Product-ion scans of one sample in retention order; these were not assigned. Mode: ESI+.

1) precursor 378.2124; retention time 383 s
peak                  Ion m/z               Relative intensity
-----------------------------------------------------------------
1                     360.418               100
2                     361.212               75
3                     97.096                50
4                     157.009               48
5                     113.008               37
6                     318.209               30
7                     359.291               29
8                     248.222               28
9                     123.086               27
10                    111.076               27
11                    141.140               25
12                    343.284               23
13                    342.280               17
14                    155.160               15
15                    137.158               15
16                    311.117               14
17                    195.168               14
18                    125.166               12

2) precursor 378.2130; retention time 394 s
peak                  Ion m/z               Relative intensity
-----------------------------------------------------------------
1                     360.361               100
2                     361.223               92
3                     99.023                45
4                     115.099               39
5                     113.051               37
6                     157.167               32
7                     248.250               28
8                     122.964               27
9                     101.027               27
10                    97.075                25
11                    111.114               25
12                    318.183               22
13                    141.160               21
14                    153.182               12
15                    231.161               11
16                    139.157               11
17                    343.312               10
18                    195.197               10

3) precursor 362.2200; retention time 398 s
peak                  Ion m/z               Relative intensity
-----------------------------------------------------------------
1                     345.209               100
2                     344.309               36
3                     99.073                22
4                     157.199               15
5                     113.083               13
6                     123.152               10
7                     327.303               9
8                     343.303               7
9                     302.286               7
10                    232.250               7
11                    215.082               7
12                    181.116               6
13                    115.120               6
14                    95.091                5
15                    260.239               5
16                    334.303               5
17                    320.263               5
18                    153.169               4

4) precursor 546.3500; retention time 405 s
peak                  Ion m/z               Relative intensity
-----------------------------------------------------------------
1                     184.074               100
2                     104.107               43
3                     546.346               30
4                     185.077               30
5                     186.078               18
6                     105.110               13
7                     528.336               11
8                     527.333               5

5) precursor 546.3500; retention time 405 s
peak                  Ion m/z               Relative intensity
-----------------------------------------------------------------
1                     527.384               100
2                     528.354               65
3                     184.074               30
4                     529.373               21
5                     185.067               9
6                     546.350               5

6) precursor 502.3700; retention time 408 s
peak                  Ion m/z               Relative intensity
-----------------------------------------------------------------
1                     485.387               100
2                     361.332               27
3                     443.308               20
4                     484.309               8

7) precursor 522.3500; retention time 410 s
peak                  Ion m/z               Relative intensity
-----------------------------------------------------------------
1                     504.356               100
2                     503.431               38
3                     184.062               27
4                     185.065               10
5                     186.035               7

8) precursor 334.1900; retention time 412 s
peak                  Ion m/z               Relative intensity
-----------------------------------------------------------------
1                     317.211               100
2                     316.290               53
3                     215.220               34
4                     101.140               30
5                     171.055               28
6                     115.141               24
7                     157.045               21
8                     169.117               21
9                     113.038               21
10                    167.059               20
11                    99.033                19
12                    97.094                18
13                    149.109               16
14                    299.262               16
15                    123.144               14
16                    111.121               13
17                    274.201               13
18                    271.274               10

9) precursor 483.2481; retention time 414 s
peak                  Ion m/z               Relative intensity
-----------------------------------------------------------------
1                     184.074               100
2                     483.249               76
3                     104.107               36
4                     146.982               25
5                     337.274               12
6                     464.315               9
7                     185.077               5

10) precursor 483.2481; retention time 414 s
peak                  Ion m/z               Relative intensity
-----------------------------------------------------------------
1                     464.348               100
2                     465.326               43
3                     184.070               34
4                     104.129               14
5                     146.956               4

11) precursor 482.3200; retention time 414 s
peak                  Ion m/z               Relative intensity
-----------------------------------------------------------------
1                     464.330               100
2                     184.055               25
3                     104.094               11
4                     465.433               4

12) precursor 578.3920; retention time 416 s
peak                  Ion m/z               Relative intensity
-----------------------------------------------------------------
1                     520.322               100
2                     578.394               63
3                     561.309               39
4                     560.432               27
5                     569.635               20
6                     543.226               13
7                     559.525               10
8                     519.241               10
9                     518.393               8
10                    448.248               5
11                    542.428               5
12                    517.734               5
13                    405.280               5
14                    503.284               4
15                    521.386               4

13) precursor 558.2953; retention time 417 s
peak                  Ion m/z               Relative intensity
-----------------------------------------------------------------
1                     499.205               100
2                     541.373               21
3                     540.442               20
4                     372.234               11
5                     371.239               8
6                     502.294               6
7                     497.119               6
8                     539.637               5

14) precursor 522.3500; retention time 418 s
peak                  Ion m/z               Relative intensity
-----------------------------------------------------------------
1                     184.074               100
2                     104.107               44
3                     185.077               39
4                     186.078               28
5                     522.347               25
6                     105.110               17
7                     504.336               12

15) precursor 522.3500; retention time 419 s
peak                  Ion m/z               Relative intensity
-----------------------------------------------------------------
1                     504.389               100
2                     184.083               18
3                     503.477               15
4                     185.079               7
5                     186.085               5

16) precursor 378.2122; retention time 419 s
peak                  Ion m/z               Relative intensity
-----------------------------------------------------------------
1                     360.352               100
2                     361.260               89
3                     99.112                49
4                     115.079               39
5                     113.107               38
6                     157.064               37
7                     123.047               30
8                     101.064               26
9                     141.106               26
10                    248.176               25
11                    318.082               23
12                    142.105               21
13                    195.200               19
14                    231.170               19
15                    111.071               15
16                    343.360               14
17                    95.133                12
18                    315.323               11

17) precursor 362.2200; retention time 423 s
peak                  Ion m/z               Relative intensity
-----------------------------------------------------------------
1                     345.194               100
2                     344.397               43
3                     99.023                21
4                     113.051               18
5                     157.105               13
6                     327.205               13
7                     302.289               12
8                     260.249               9
9                     101.136               9
10                    115.119               7
11                    316.147               6
12                    111.110               6
13                    215.149               6
14                    181.174               6
15                    192.243               5
16                    243.193               5
17                    264.233               5
18                    320.210               4

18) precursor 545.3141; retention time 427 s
peak                  Ion m/z               Relative intensity
-----------------------------------------------------------------
1                     184.039               100
2                     528.406               99
3                     529.350               46
4                     511.272               8

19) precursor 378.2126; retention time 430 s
peak                  Ion m/z               Relative intensity
-----------------------------------------------------------------
1                     360.286               100
2                     361.250               68
3                     115.122               40
4                     99.060                39
5                     97.125                31
6                     343.230               26
7                     157.152               24
8                     113.140               22
9                     111.094               20
10                    248.122               18
11                    141.127               17
12                    318.180               16
13                    342.186               14
14                    101.097               14
15                    191.110               12
16                    142.133               10
17                    332.240               10
18                    359.299               9

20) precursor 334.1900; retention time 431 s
peak                  Ion m/z               Relative intensity
-----------------------------------------------------------------
1                     317.170               100
2                     316.250               58
3                     299.018               32
4                     101.087               26
5                     115.150               20
6                     97.088                18
7                     113.085               17
8                     149.064               17
9                     171.104               16
10                    109.063               15
11                    167.145               15
12                    169.167               14
13                    215.190               14
14                    157.202               13
15                    204.147               9
16                    274.183               9
17                    187.154               8
18                    257.223               7

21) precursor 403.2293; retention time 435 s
peak                  Ion m/z               Relative intensity
-----------------------------------------------------------------
1                     283.264               100
2                     284.267               26
3                     384.229               12
4                     343.274               10
5                     385.235               6
6                     149.023               6
7                     255.121               6
8                     109.101               5
9                     385.311               5

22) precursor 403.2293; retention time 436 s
peak                  Ion m/z               Relative intensity
-----------------------------------------------------------------
1                     329.147               100
2                     385.318               49
3                     283.328               45
4                     386.247               17
5                     284.321               15
6                     343.309               13
7                     361.237               9
8                     384.366               9
9                     291.167               7
10                    273.088               6
11                    255.219               5
12                    357.382               4
13                    375.382               4
14                    359.260               4

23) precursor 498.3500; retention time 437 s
peak                  Ion m/z               Relative intensity
-----------------------------------------------------------------
1                     184.074               100
2                     185.077               41
3                     186.078               31
4                     498.346               5

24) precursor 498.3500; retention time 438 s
peak                  Ion m/z               Relative intensity
-----------------------------------------------------------------
1                     480.391               100
2                     184.048               90
3                     479.445               50
4                     185.081               37
5                     186.081               21
6                     498.354               7
7                     478.481               4

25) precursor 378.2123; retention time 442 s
peak                  Ion m/z               Relative intensity
-----------------------------------------------------------------
1                     360.284               100
2                     361.298               78
3                     99.043                54
4                     157.082               53
5                     115.045               41
6                     97.086                32
7                     359.350               28
8                     113.153               27
9                     111.112               26
10                    248.170               25
11                    141.058               21
12                    318.142               21
13                    343.191               17
14                    195.185               16
15                    123.129               15
16                    155.169               15
17                    95.127                13
18                    109.066               12

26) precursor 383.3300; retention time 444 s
peak                  Ion m/z               Relative intensity
-----------------------------------------------------------------
1                     365.228               100
2                     323.190               30
3                     253.199               23
4                     295.133               18
5                     337.314               15
6                     347.200               15
7                     137.026               10
8                     251.138               10
9                     309.287               9
10                    122.988               9
11                    271.175               8
12                    157.134               7
13                    247.283               7
14                    181.136               7
15                    163.204               6
16                    366.253               6
17                    239.136               6
18                    195.154               6

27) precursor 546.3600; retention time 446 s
peak                  Ion m/z               Relative intensity
-----------------------------------------------------------------
1                     528.370               100
2                     184.049               23
3                     529.361               18

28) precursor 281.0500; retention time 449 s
peak                  Ion m/z               Relative intensity
-----------------------------------------------------------------
1                     281.052               100
2                     263.128               1
3                     265.019               1
4                     245.154               1
5                     193.084               1
6                     263.164               1
7                     193.122               1
8                     235.133               1
9                     223.095               1
10                    123.081               1
11                    137.096               1
12                    104.992               1
13                    235.171               1
14                    263.200               1

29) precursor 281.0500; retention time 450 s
peak                  Ion m/z               Relative intensity
-----------------------------------------------------------------
1                     263.178               100
2                     245.184               22
3                     235.154               22
4                     221.113               14
5                     223.072               10
6                     193.223               10
7                     123.139               7
8                     239.245               6
9                     217.240               4
10                    209.234               4
11                    253.258               4

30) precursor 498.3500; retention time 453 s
peak                  Ion m/z               Relative intensity
-----------------------------------------------------------------
1                     184.074               100
2                     104.107               39
3                     185.077               35
4                     186.078               20
5                     105.110               12
6                     498.346               11
7                     480.335               7

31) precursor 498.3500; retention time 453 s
peak                  Ion m/z               Relative intensity
-----------------------------------------------------------------
1                     479.379               100
2                     480.342               29
3                     184.085               24
4                     185.088               8
5                     104.128               6

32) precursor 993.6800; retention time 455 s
peak                  Ion m/z               Relative intensity
-----------------------------------------------------------------
1                     497.344               100
2                     496.354               69
3                     498.309               55
4                     600.455               44
5                     601.428               34
6                     599.464               25
7                     479.341               15
8                     478.385               12
9                     480.313               8
10                    511.331               7
11                    512.344               5
12                    510.399               4

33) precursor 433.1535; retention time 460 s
peak                  Ion m/z               Relative intensity
-----------------------------------------------------------------
1                     377.067               100
2                     335.182               71
3                     279.076               27
4                     321.023               26
5                     415.341               25
6                     215.121               12
7                     416.305               10
8                     271.203               10
9                     244.976               9
10                    223.131               8

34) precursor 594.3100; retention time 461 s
peak                  Ion m/z               Relative intensity
-----------------------------------------------------------------
1                     104.107               100
2                     534.288               41
3                     478.261               41
4                     594.302               27
5                     475.214               17
6                     535.281               11
7                     449.199               11
8                     431.188               10
9                     419.188               10
10                    184.074               5

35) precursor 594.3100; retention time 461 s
peak                  Ion m/z               Relative intensity
-----------------------------------------------------------------
1                     534.243               100
2                     535.272               34
3                     576.512               23
4                     577.456               14
5                     575.476               10
6                     478.331               9
7                     475.258               8
8                     536.361               4

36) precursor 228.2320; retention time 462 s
peak                  Ion m/z               Relative intensity
-----------------------------------------------------------------
1                     210.144               100
2                     170.128               98
3                     211.154               48
4                     169.203               47
5                     192.234               42
6                     168.065               29
7                     193.190               24
8                     182.223               22
9                     187.085               13
10                    186.210               12
11                    158.084               10
12                    184.215               10
13                    175.090               9
14                    113.087               8
15                    150.123               7
16                    167.201               6
17                    124.153               6
18                    142.015               6

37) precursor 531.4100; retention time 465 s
peak                  Ion m/z               Relative intensity
-----------------------------------------------------------------
1                     184.074               100
2                     104.107               40
3                     185.077               37
4                     531.405               26
5                     186.078               24
6                     105.110               14
7                     513.396               11

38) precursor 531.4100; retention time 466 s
peak                  Ion m/z               Relative intensity
-----------------------------------------------------------------
1                     513.427               100
2                     512.497               76
3                     184.089               29
4                     185.084               11
5                     186.047               5
6                     511.464               4

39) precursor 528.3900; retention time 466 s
peak                  Ion m/z               Relative intensity
-----------------------------------------------------------------
1                     184.074               100
2                     104.107               42
3                     528.394               37
4                     510.384               10

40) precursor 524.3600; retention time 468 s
peak                  Ion m/z               Relative intensity
-----------------------------------------------------------------
1                     506.400               100
2                     505.413               70
3                     184.043               31
4                     185.059               13
5                     186.057               6
6                     504.533               5

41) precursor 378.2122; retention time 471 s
peak                  Ion m/z               Relative intensity
-----------------------------------------------------------------
1                     360.256               100
2                     361.188               98
3                     99.026                48
4                     195.084               33
5                     157.117               31
6                     97.084                30
7                     113.010               29
8                     343.202               25
9                     318.132               24
10                    248.186               22
11                    111.113               21
12                    141.113               19
13                    101.084               18
14                    123.082               17
15                    359.218               16
16                    289.186               14
17                    196.130               13
18                    95.074                11

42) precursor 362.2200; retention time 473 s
peak                  Ion m/z               Relative intensity
-----------------------------------------------------------------
1                     345.184               100
2                     344.325               44
3                     157.055               18
4                     113.155               14
5                     97.104                13
6                     327.152               13
7                     343.350               11
8                     123.140               11
9                     101.106               9
10                    115.106               9
11                    285.208               8
12                    232.209               6
13                    243.143               6
14                    111.090               6
15                    302.212               5
16                    295.156               5
17                    334.412               5
18                    109.125               5

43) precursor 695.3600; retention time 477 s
peak                  Ion m/z               Relative intensity
-----------------------------------------------------------------
1                     686.676               100
2                     677.458               39
3                     635.267               31
4                     678.447               26
5                     565.337               17
6                     607.317               15
7                     637.381               15
8                     491.443               15
9                     451.468               14
10                    687.494               14
11                    581.292               13
12                    651.379               13
13                    659.255               12
14                    367.219               12
15                    449.486               11
16                    621.404               11
17                    579.278               11
18                    479.370               10

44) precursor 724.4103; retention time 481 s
peak                  Ion m/z               Relative intensity
-----------------------------------------------------------------
1                     706.510               100
2                     707.541               84
3                     716.048               47
4                     689.526               33
5                     664.350               28
6                     705.680               20
7                     636.461               20
8                     666.369               18
9                     594.417               17
10                    663.445               16
11                    665.365               14
12                    715.229               14
13                    574.425               14
14                    603.171               13
15                    635.519               12
16                    617.995               12
17                    688.444               12
18                    678.335               11

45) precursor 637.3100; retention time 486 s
peak                  Ion m/z               Relative intensity
-----------------------------------------------------------------
1                     581.244               100
2                     637.307               32
3                     525.181               22
4                     393.087               6

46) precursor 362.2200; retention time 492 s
peak                  Ion m/z               Relative intensity
-----------------------------------------------------------------
1                     345.162               100
2                     344.326               36
3                     99.063                15
4                     113.092               15
5                     97.098                13
6                     157.127               12
7                     327.266               11
8                     302.173               10
9                     115.137               10
10                    343.335               9
11                    101.122               7
12                    181.197               7
13                    111.078               6
14                    243.239               6
15                    123.079               5
16                    141.147               5
17                    132.103               4
18                    260.181               4

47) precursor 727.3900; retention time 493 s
peak                  Ion m/z               Relative intensity
-----------------------------------------------------------------
1                     669.332               100
2                     727.386               43
3                     613.270               30
4                     369.183               6
5                     557.207               4

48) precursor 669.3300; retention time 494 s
peak                  Ion m/z               Relative intensity
-----------------------------------------------------------------
1                     613.270               100
2                     669.333               89
3                     369.183               56
4                     557.208               31
5                     313.121               11
6                     283.110               5
7                     181.026               4

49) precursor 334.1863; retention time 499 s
peak                  Ion m/z               Relative intensity
-----------------------------------------------------------------
1                     317.198               100
2                     316.266               62
3                     97.091                36
4                     101.019               32
5                     171.151               29
6                     169.085               28
7                     215.150               25
8                     115.102               23
9                     157.090               23
10                    113.098               22
11                    299.143               21
12                    99.080                21
13                    167.063               20
14                    274.086               19
15                    149.018               16
16                    109.127               14
17                    257.197               13
18                    123.146               13

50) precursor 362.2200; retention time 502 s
peak                  Ion m/z               Relative intensity
-----------------------------------------------------------------
1                     345.181               100
2                     344.333               29
3                     99.063                16
4                     113.056               16
5                     157.009               14
6                     97.070                12
7                     302.166               11
8                     327.236               10
9                     343.372               10
10                    123.059               8
11                    101.098               7
12                    115.031               7
13                    303.317               6
14                    326.293               5
15                    111.112               5
16                    232.190               4

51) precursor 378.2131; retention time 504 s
peak                  Ion m/z               Relative intensity
-----------------------------------------------------------------
1                     318.211               100
2                     336.221               26
3                     319.195               25
4                     99.044                5

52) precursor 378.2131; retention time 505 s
peak                  Ion m/z               Relative intensity
-----------------------------------------------------------------
1                     378.214               100
2                     319.199               39
3                     318.190               34
4                     360.281               19
5                     361.221               14
6                     98.954                10
7                     115.060               6
8                     195.135               6
9                     157.078               6
10                    101.092               6
11                    343.148               6
12                    123.121               6
13                    97.113                5
14                    141.122               5
15                    248.238               5
16                    113.117               4
17                    111.118               4
18                    320.202               3

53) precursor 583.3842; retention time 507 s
peak                  Ion m/z               Relative intensity
-----------------------------------------------------------------
1                     219.162               100
2                     565.308               21
3                     523.386               14
4                     453.228               13
5                     566.352               10
6                     525.171               9
7                     495.326               7
8                     509.370               6
9                     339.122               6
10                    574.657               4
11                    337.239               4
12                    383.260               4

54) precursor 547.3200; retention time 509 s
peak                  Ion m/z               Relative intensity
-----------------------------------------------------------------
1                     529.457               100
2                     530.376               32
3                     487.268               23
4                     528.664               19
5                     433.328               18
6                     417.203               15
7                     489.234               15
8                     459.340               11
9                     511.326               9
10                    512.300               9
11                    503.185               9
12                    447.378               8
13                    488.253               8
14                    501.343               7
15                    415.173               5
16                    485.393               5
17                    473.294               4

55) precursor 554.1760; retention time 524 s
peak                  Ion m/z               Relative intensity
-----------------------------------------------------------------
1                     537.424               100
2                     536.376               23
3                     535.403               13
4                     519.429               12
5                     494.311               11
6                     371.098               7
7                     465.200               7
8                     424.252               7
9                     496.411               6
10                    493.292               6
11                    509.679               5
12                    479.381               5
13                    309.276               4
14                    311.232               4
15                    423.303               4
16                    477.286               4
17                    495.256               4

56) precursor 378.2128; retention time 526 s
peak                  Ion m/z               Relative intensity
-----------------------------------------------------------------
1                     360.349               100
2                     361.231               84
3                     99.067                52
4                     156.996               46
5                     115.085               42
6                     97.060                36
7                     359.652               35
8                     318.230               33
9                     101.111               28
10                    248.199               23
11                    113.114               22
12                    141.085               20
13                    111.144               18
14                    195.143               17
15                    231.189               17
16                    123.136               16
17                    137.158               15
18                    342.399               14

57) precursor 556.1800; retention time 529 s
peak                  Ion m/z               Relative intensity
-----------------------------------------------------------------
1                     539.413               100
2                     538.553               46
3                     547.120               32
4                     537.497               17
5                     311.322               13
6                     425.292               9
7                     521.449               8
8                     497.360               8
9                     547.898               7
10                    283.285               7
11                    371.253               6
12                    498.415               5
13                    468.394               4
14                    520.629               4
15                    313.153               4
16                    426.254               4
17                    496.250               4

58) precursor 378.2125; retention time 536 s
peak                  Ion m/z               Relative intensity
-----------------------------------------------------------------
1                     360.216               100
2                     361.184               75
3                     115.088               33
4                     99.118                30
5                     157.041               25
6                     113.062               25
7                     318.263               22
8                     343.139               19
9                     111.102               17
10                    248.260               16
11                    141.098               15
12                    319.347               8
13                    171.172               7
14                    290.331               7
15                    142.149               6
16                    293.210               6
17                    165.159               6
18                    336.243               6

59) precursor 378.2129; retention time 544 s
peak                  Ion m/z               Relative intensity
-----------------------------------------------------------------
1                     360.288               100
2                     361.221               79
3                     99.135                55
4                     157.075               41
5                     97.114                35
6                     115.152               31
7                     343.228               25
8                     248.235               25
9                     113.114               22
10                    141.095               21
11                    359.386               20
12                    318.188               20
13                    111.135               15
14                    95.115                13
15                    123.142               12
16                    195.185               12
17                    155.123               12
18                    290.233               11

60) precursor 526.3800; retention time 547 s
peak                  Ion m/z               Relative intensity
-----------------------------------------------------------------
1                     507.451               100
2                     508.404               92
3                     184.070               33
4                     185.061               13
5                     186.066               5

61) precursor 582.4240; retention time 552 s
peak                  Ion m/z               Relative intensity
-----------------------------------------------------------------
1                     565.416               100
2                     283.241               21
3                     524.373               14
4                     564.492               9

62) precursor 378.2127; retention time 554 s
peak                  Ion m/z               Relative intensity
-----------------------------------------------------------------
1                     361.175               100
2                     360.256               86
3                     99.061                62
4                     157.116               52
5                     97.124                38
6                     343.223               33
7                     115.045               33
8                     113.146               31
9                     318.248               30
10                    248.100               28
11                    123.019               23
12                    342.363               22
13                    101.127               19
14                    141.127               19
15                    111.095               17
16                    137.066               14
17                    155.145               12
18                    85.075                10

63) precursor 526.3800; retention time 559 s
peak                  Ion m/z               Relative intensity
-----------------------------------------------------------------
1                     508.391               100
2                     509.361               39
3                     184.011               13
4                     507.416               9
5                     185.037               6

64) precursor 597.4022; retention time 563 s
peak                  Ion m/z               Relative intensity
-----------------------------------------------------------------
1                     219.175               100
2                     123.042               14
3                     195.100               10
4                     237.111               8
5                     181.084               7
6                     137.057               6
7                     295.152               6
8                     209.079               6
9                     223.095               5
10                    267.121               5

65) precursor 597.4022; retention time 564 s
peak                  Ion m/z               Relative intensity
-----------------------------------------------------------------
1                     219.177               100
2                     580.403               23
3                     579.634               20
4                     537.266               8
5                     578.935               8
6                     467.257               8
7                     524.336               5
8                     353.165               4
9                     523.383               4
10                    539.310               4
11                    509.258               4

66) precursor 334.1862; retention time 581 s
peak                  Ion m/z               Relative intensity
-----------------------------------------------------------------
1                     317.227               100
2                     316.304               60
3                     101.136               25
4                     169.132               23
5                     171.079               21
6                     274.195               17
7                     99.103                17
8                     299.198               17
9                     113.085               14
10                    215.161               14
11                    157.101               12
12                    109.126               10
13                    115.116               10
14                    167.095               8
15                    123.086               7
16                    203.253               7
17                    149.154               7
18                    111.125               5

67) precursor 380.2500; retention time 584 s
peak                  Ion m/z               Relative intensity
-----------------------------------------------------------------
1                     380.248               100
2                     320.227               22
3                     321.211               13
4                     338.237               9
5                     98.975                2
6                     339.222               2

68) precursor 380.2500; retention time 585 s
peak                  Ion m/z               Relative intensity
-----------------------------------------------------------------
1                     380.249               100
2                     321.194               26
3                     362.166               17
4                     320.163               14
5                     339.145               7
6                     363.157               7
7                     322.208               2
8                     345.154               2
9                     338.296               2
10                    334.231               2
11                    268.215               2
12                    371.412               2
13                    292.214               1
14                    266.176               1
15                    324.275               1
16                    344.206               1
17                    264.278               1

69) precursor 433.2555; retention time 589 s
peak                  Ion m/z               Relative intensity
-----------------------------------------------------------------
1                     415.330               100
2                     416.288               84
3                     283.305               40
4                     373.141               24
5                     414.400               13
6                     345.228               13
7                     397.426               11
8                     320.957               11
9                     165.140               10
10                    375.271               10
11                    387.400               8
12                    303.297               8
13                    333.290               7
14                    389.347               7
15                    398.240               6
16                    123.128               6
17                    319.252               5
18                    361.291               5

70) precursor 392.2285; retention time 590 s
peak                  Ion m/z               Relative intensity
-----------------------------------------------------------------
1                     375.156               100
2                     374.275               95
3                     357.147               33
4                     149.017               30
5                     280.181               28
6                     113.004               24
7                     373.347               23
8                     157.102               20
9                     98.985                19
10                    332.272               18
11                    195.073               16
12                    279.054               14
13                    115.118               13
14                    97.060                13
15                    262.137               12
16                    356.250               12
17                    384.234               12
18                    111.052               11

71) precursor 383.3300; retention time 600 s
peak                  Ion m/z               Relative intensity
-----------------------------------------------------------------
1                     383.335               100
2                     365.257               12
3                     323.223               4
4                     295.145               3
5                     253.099               2
6                     337.256               2
7                     347.282               2
8                     137.038               1
9                     123.027               1
10                    251.138               1
11                    247.239               1
12                    325.205               1
13                    211.108               1
14                    239.099               1
15                    195.181               1
16                    237.136               1
17                    269.125               1
18                    309.181               1

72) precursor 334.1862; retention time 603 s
peak                  Ion m/z               Relative intensity
-----------------------------------------------------------------
1                     317.200               100
2                     316.203               52
3                     101.096               25
4                     171.181               23
5                     115.139               19
6                     169.110               17
7                     215.166               15
8                     157.126               15
9                     299.157               12
10                    274.204               11
11                    123.161               11
12                    113.054               11
13                    149.097               11
14                    204.117               10
15                    99.097                10
16                    109.116               8
17                    298.225               8
18                    111.075               7

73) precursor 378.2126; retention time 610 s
peak                  Ion m/z               Relative intensity
-----------------------------------------------------------------
1                     360.339               100
2                     361.193               82
3                     99.069                60
4                     115.143               57
5                     157.061               48
6                     113.086               36
7                     343.168               32
8                     248.193               27
9                     141.167               26
10                    123.134               26
11                    111.092               22
12                    101.131               21
13                    318.257               21
14                    342.285               19
15                    139.129               17
16                    125.090               17
17                    137.135               13
18                    332.326               12

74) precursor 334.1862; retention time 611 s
peak                  Ion m/z               Relative intensity
-----------------------------------------------------------------
1                     317.203               100
2                     316.213               72
3                     157.072               30
4                     169.174               29
5                     215.175               28
6                     171.169               28
7                     101.126               27
8                     166.985               25
9                     99.074                24
10                    97.057                20
11                    299.297               19
12                    115.130               18
13                    113.149               13
14                    131.164               12
15                    109.149               11
16                    149.086               9
17                    204.252               9
18                    141.134               7

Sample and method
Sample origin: Homo sapiens
Acquired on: LTQ Velos ETD
Sample: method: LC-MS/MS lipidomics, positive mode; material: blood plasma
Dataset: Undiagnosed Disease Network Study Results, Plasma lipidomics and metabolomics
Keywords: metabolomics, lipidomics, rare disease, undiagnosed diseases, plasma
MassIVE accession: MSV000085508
